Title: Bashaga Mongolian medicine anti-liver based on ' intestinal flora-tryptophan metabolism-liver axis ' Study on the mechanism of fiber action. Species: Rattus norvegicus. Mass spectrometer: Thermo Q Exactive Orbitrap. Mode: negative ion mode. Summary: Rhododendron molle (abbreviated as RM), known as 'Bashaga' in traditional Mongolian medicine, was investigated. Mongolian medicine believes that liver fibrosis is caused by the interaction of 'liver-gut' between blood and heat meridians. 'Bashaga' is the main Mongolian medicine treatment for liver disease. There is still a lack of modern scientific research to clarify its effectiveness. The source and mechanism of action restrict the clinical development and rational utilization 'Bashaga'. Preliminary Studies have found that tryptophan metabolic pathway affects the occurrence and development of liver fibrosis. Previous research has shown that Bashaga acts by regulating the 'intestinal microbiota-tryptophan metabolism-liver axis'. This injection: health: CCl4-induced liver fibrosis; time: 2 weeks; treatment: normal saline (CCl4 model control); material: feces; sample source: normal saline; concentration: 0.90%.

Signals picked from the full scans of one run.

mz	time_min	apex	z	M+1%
665.2148	2.01	1.6e5	1	27
210.0879	2.01	7.6e4	-	-
318.1307	2.01	6.4e4	-	-
728.2099	2.01	6.4e4	-	-
711.2199	2.01	6.0e4	-	-
643.1729	2.01	5.3e4	-	-
401.1304	2.01	5.2e4	-	-
333.1306	2.01	5.1e4	-	-
323.0286	2.01	4.9e4	-	-
250.9980	2.01	4.7e4	-	-
228.9665	2.01	3.5e4	-	-
344.8648	2.01	3.0e4	-	-
335.1461	2.01	2.9e4	-	-
236.0232	2.04	3.5e5	-	-
227.9364	2.04	3.4e5	-	-
224.0231	2.04	3.3e5	-	-
245.0778	2.04	3.1e5	-	-
314.0554	2.04	2.9e5	-	-
150.0412	2.04	2.4e5	-	-
503.1622	2.04	2.4e5	1	20
188.0016	2.04	2.3e5	-	-
101.0231	2.04	2.3e5	-	-
238.9763	2.04	2.2e5	-	-
566.1575	2.04	2.2e5	1	17
233.9722	2.04	1.8e5	-	-
459.1357	2.04	1.7e5	-	-
163.0603	2.04	1.6e5	-	-
519.1568	2.04	1.5e5	-	-
209.0120	2.04	1.5e5	-	-
184.0720	2.04	1.5e5	-	-
341.1089	2.04	1.5e5	-	-
476.1260	2.04	1.4e5	-	-
158.0449	2.04	1.4e5	-	-
244.9391	2.04	1.4e5	-	-
218.1029	2.04	1.3e5	-	-
473.1515	2.04	1.3e5	-	-
262.0569	2.04	1.3e5	-	-
536.1470	2.04	1.3e5	-	-
305.0813	2.04	1.2e5	-	-
200.9490	2.04	1.2e5	-	-
187.1081	2.04	1.2e5	-	-
243.0002	2.04	1.2e5	-	-
222.9914	2.04	1.1e5	-	-
140.0819	2.04	1.1e5	-	-
208.0281	2.04	1.1e5	-	-
197.0423	2.04	1.1e5	-	-
217.1189	2.04	1.1e5	-	-
153.0296	2.04	1.0e5	-	-
251.0771	2.04	1.0e5	-	-
413.1303	2.04	1.0e5	-	-
231.0984	2.04	1.0e5	-	-
228.0987	2.04	9.7e4	-	-
242.0782	2.04	9.7e4	-	-
306.1131	2.04	9.7e4	-	-
309.0399	2.04	9.4e4	-	-
124.0062	2.04	8.9e4	-	-
204.0872	2.04	8.0e4	-	-
269.8792	2.04	7.7e4	-	-
254.0340	2.04	7.5e4	-	-
291.0837	2.04	7.4e4	-	-
261.9294	2.04	7.3e4	-	-
174.0764	2.04	7.2e4	-	-
273.1094	2.04	7.0e4	-	-
359.1572	2.04	6.9e4	-	-
125.0233	2.04	6.7e4	-	-
175.0604	2.04	6.7e4	-	-
621.0976	2.04	6.6e4	1	30
288.1203	2.04	6.1e4	-	-
135.0433	2.04	5.9e4	-	-
250.0390	2.04	5.8e4	-	-
234.0075	2.04	5.8e4	-	-
178.0171	2.04	5.7e4	-	-
185.0448	2.04	5.7e4	-	-
281.0881	2.04	5.7e4	-	-
355.1249	2.04	5.6e4	-	-
331.0343	2.04	5.4e4	-	-
163.0061	2.04	5.4e4	-	-
721.2044	2.04	5.3e4	-	-
267.0181	2.04	5.0e4	-	-
263.0345	2.04	4.9e4	-	-
201.0875	2.04	4.4e4	-	-
388.1099	2.04	4.3e4	-	-
261.9418	2.04	4.0e4	-	-
271.8766	2.04	3.9e4	-	-
499.0400	2.04	3.8e4	-	-
275.9938	2.04	3.7e4	-	-
266.0341	2.04	3.7e4	-	-
250.0026	2.04	3.7e4	-	-
289.9369	2.04	3.7e4	-	-
268.0499	2.04	3.4e4	-	-
171.0767	2.04	3.4e4	-	-
172.0972	2.04	3.4e4	-	-
215.0669	2.04	3.3e4	-	-
279.0181	2.04	3.2e4	-	-
255.9664	2.04	2.9e4	-	-
170.0450	2.04	2.5e4	-	-
279.0724	2.04	2.5e4	-	-
489.1461	2.04	2.4e4	-	-
276.0727	2.04	2.3e4	-	-
251.0231	2.04	2.1e4	-	-
